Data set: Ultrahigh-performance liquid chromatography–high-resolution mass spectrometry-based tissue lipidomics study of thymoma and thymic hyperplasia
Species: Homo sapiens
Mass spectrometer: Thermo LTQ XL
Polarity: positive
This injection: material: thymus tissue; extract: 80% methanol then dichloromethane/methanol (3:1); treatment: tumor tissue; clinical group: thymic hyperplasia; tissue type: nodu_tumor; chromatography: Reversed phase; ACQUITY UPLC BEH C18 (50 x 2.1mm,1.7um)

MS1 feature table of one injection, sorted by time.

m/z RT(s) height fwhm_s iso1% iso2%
606.513 576 1.6e4 5 - -
199.958 577 3.3e4 4 - -
796.588 577 2.5e4 21 - -
720.546 577 2.0e4 15 - -
760.522 577 2.0e4 20 - -
810.671 577 1.5e4 6 - -
825.618 578 1.0e5 13 - -
816.574 578 9.9e4 35 57 19
787.584 578 6.2e4 16 - -
603.499 578 2.6e4 10 - -
747.672 578 2.0e4 7 - -
813.673 578 1.4e4 8 - -
786.547 579 3.3e4 10 - -
768.604 579 2.6e4 9 - -
734.623 579 2.4e4 19 - -
760.634 579 2.2e4 8 - -
752.577 579 2.1e4 8 - -
771.636 579 1.9e4 16 - -
746.651 579 5.5e4 14 44 -
747.575 579 5.0e4 12 - -
786.650 579 3.9e4 6 - -
792.550 579 2.8e4 44 68 -
746.531 579 2.2e4 18 - -
805.578 579 1.6e4 17 - -
746.577 580 1.4e5 13 35 -
198.081 580 4.3e4 20 - -
746.664 580 4.0e4 14 - -
746.683 580 2.8e4 17 - -
746.700 580 2.1e4 16 62 -
721.616 580 2.1e4 16 - -
429.547 580 1.9e4 4 - -
966.475 580 1.5e4 4 - -
723.600 581 6.7e4 13 - -
829.677 581 2.1e4 14 60 -
721.572 581 2.1e4 12 - -
747.536 581 1.7e4 12 - -
810.547 581 1.5e4 12 - -
787.555 581 1.4e4 10 - -
786.572 582 6.7e4 15 45 -
747.633 582 5.7e4 18 - -
186.654 582 2.3e4 20 - -
842.590 583 2.2e4 16 68 -
784.563 583 1.8e4 11 - -
866.653 583 1.7e4 10 - -
813.548 584 3.1e4 20 - -
810.646 584 3.0e4 14 - -
768.526 584 2.6e4 10 - -
787.647 584 2.2e4 8 - -
746.490 584 1.9e4 7 - -
747.679 584 1.6e4 12 - -
761.558 584 1.5e4 13 - -
804.573 585 2.5e4 20 - -
605.525 585 1.5e4 10 - -
825.640 585 1.4e4 20 - -
635.544 586 6.1e4 15 25 -
746.674 587 3.8e4 15 34 -
747.547 587 2.3e4 10 - -
746.708 587 2.0e4 16 - -
746.505 587 1.8e4 6 63 -
810.530 587 1.7e4 7 - -
810.674 587 1.5e4 12 - -
760.657 587 1.5e4 10 - -
820.583 587 1.4e4 14 - -
789.547 587 3.7e4 35 - -
199.957 587 2.0e4 6 - -
747.552 587 1.9e4 7 - -
584.524 589 2.1e4 14 - -
605.515 589 1.7e4 10 - -
776.579 589 1.6e4 17 - -
768.525 589 1.5e4 5 - -
812.659 590 4.0e4 7 42 -
818.602 590 2.1e4 12 - -
199.949 590 1.5e4 13 - -
524.539 591 2.5e4 14 - -
429.519 591 1.8e4 4 - -
804.593 591 1.6e4 8 - -
824.639 592 4.7e4 19 - -
734.624 593 1.4e4 7 - -
796.660 595 2.3e4 12 - -
781.594 595 2.1e4 14 - -
813.548 595 3.4e4 10 - -
797.599 595 1.6e4 22 76 -
338.330 595 1.4e4 12 - -
746.675 595 1.4e4 11 - -
812.680 596 2.4e4 18 57 -
796.574 596 2.3e4 9 - -
429.525 596 1.6e4 6 - -
747.561 596 1.6e4 15 - -
746.660 596 1.5e4 11 - -
812.557 597 4.8e4 9 - -
198.077 597 3.5e4 8 - -
812.582 598 4.5e4 5 52 -
780.591 598 3.6e4 16 - -
747.581 598 1.6e4 22 - -
832.581 598 1.6e4 25 52 -
812.701 598 1.5e4 12 - -
786.651 599 2.1e4 22 40 -
746.566 600 9.7e4 17 - -
812.669 600 2.2e4 9 52 -
890.662 600 2.1e4 23 - -
822.653 601 2.2e4 6 - -
813.550 602 2.9e4 12 - -
732.591 603 2.3e4 22 - -
801.619 604 1.4e5 17 - -
629.527 604 1.6e4 16 - -
550.555 605 1.1e5 13 36 7
760.565 605 3.4e4 6 - -
770.622 605 2.6e4 13 - -
676.528 605 2.5e4 16 - -
787.583 605 2.3e4 18 - -
603.512 605 1.7e4 5 - -
786.546 605 1.5e4 5 - -
797.645 606 3.0e4 8 - -
199.955 606 2.5e4 13 - -
796.591 607 3.5e4 32 51 -
686.572 607 2.3e4 20 - -
772.640 607 2.1e4 11 - -
752.526 608 8.2e4 11 50 -
786.573 608 4.7e4 20 46 -
198.081 608 3.7e4 5 - -
752.514 608 3.5e4 13 - -
802.621 608 3.1e4 19 - -
838.601 608 2.4e4 14 51 -
810.566 608 2.1e4 22 - -
790.579 608 1.8e4 8 - -
734.540 608 1.7e4 23 54 -
752.483 608 1.7e4 9 - -
761.560 608 1.6e4 9 - -
752.654 608 1.5e4 13 - -
720.566 608 1.5e4 12 - -
786.555 609 2.1e4 19 - -
429.525 609 1.5e4 9 - -
630.528 609 1.5e4 10 - -
629.515 610 1.9e4 21 - -
429.531 610 1.6e4 32 - -
752.628 611 2.3e4 13 - -
798.637 612 7.0e4 23 44 -
753.524 612 2.4e4 9 - -
841.640 613 5.5e4 16 23 -
753.588 613 4.2e4 17 - -
188.143 613 1.9e4 15 - -
774.540 613 3.4e4 17 47 -
786.572 613 3.2e4 16 - -
838.590 613 1.7e4 14 - -
752.595 614 8.0e4 12 48 -
746.570 614 3.2e4 5 - -
746.639 614 3.1e4 16 - -
838.674 614 2.4e4 14 - -
752.486 614 1.8e4 6 - -
734.547 614 1.7e4 20 - -
702.514 614 1.6e4 14 - -
752.670 614 1.6e4 11 - -
702.574 614 1.5e4 4 - -
199.950 616 2.4e4 11 - -
732.555 619 5.1e4 15 39 -
638.574 621 1.7e4 14 52 -
772.591 621 1.5e4 9 64 -
732.607 621 1.4e4 29 - -
797.645 622 2.5e4 15 - -
760.556 622 1.8e4 14 53 -
615.496 622 1.4e5 11 32 5
198.079 622 3.5e4 9 - -
708.512 622 1.5e4 19 - -
384.336 622 1.4e4 12 - -
612.547 623 7.5e4 13 - -
199.953 623 2.2e4 11 - -
804.589 624 2.2e4 18 - -
384.336 625 1.6e4 27 - -
786.572 626 2.6e4 10 - -
746.640 626 2.1e4 15 - -
384.360 626 1.6e4 33 - -
386.354 627 4.8e4 14 - -
746.570 627 2.4e4 6 45 -
752.531 627 2.2e4 9 - -
760.559 627 1.8e4 15 - -
384.356 627 1.7e4 34 - -
875.670 627 1.4e4 15 - -
657.486 628 1.0e5 14 42 9
760.613 628 3.2e4 20 - -
407.332 628 2.3e4 19 - -
760.622 629 2.2e4 7 - -
338.342 630 9.8e4 29 - -
641.511 630 7.4e4 14 40 -
664.587 630 4.1e4 11 46 -
734.604 631 5.2e4 17 38 -
125.986 631 1.8e4 25 - -
767.687 631 1.7e4 18 - -
406.329 631 1.4e5 19 - -
704.560 631 6.2e4 14 49 -
422.303 631 4.3e4 25 23 -
174.160 631 3.7e4 24 - -
189.102 631 3.1e4 24 - -
774.563 631 2.3e4 16 - -
810.631 631 1.7e4 8 - -
761.619 631 1.6e4 11 71 -
412.378 631 1.5e4 29 38 -
118.086 632 1.1e5 74 - -
813.546 632 2.7e4 31 - -
228.196 633 2.5e4 26 - -
874.667 633 2.0e4 23 - -
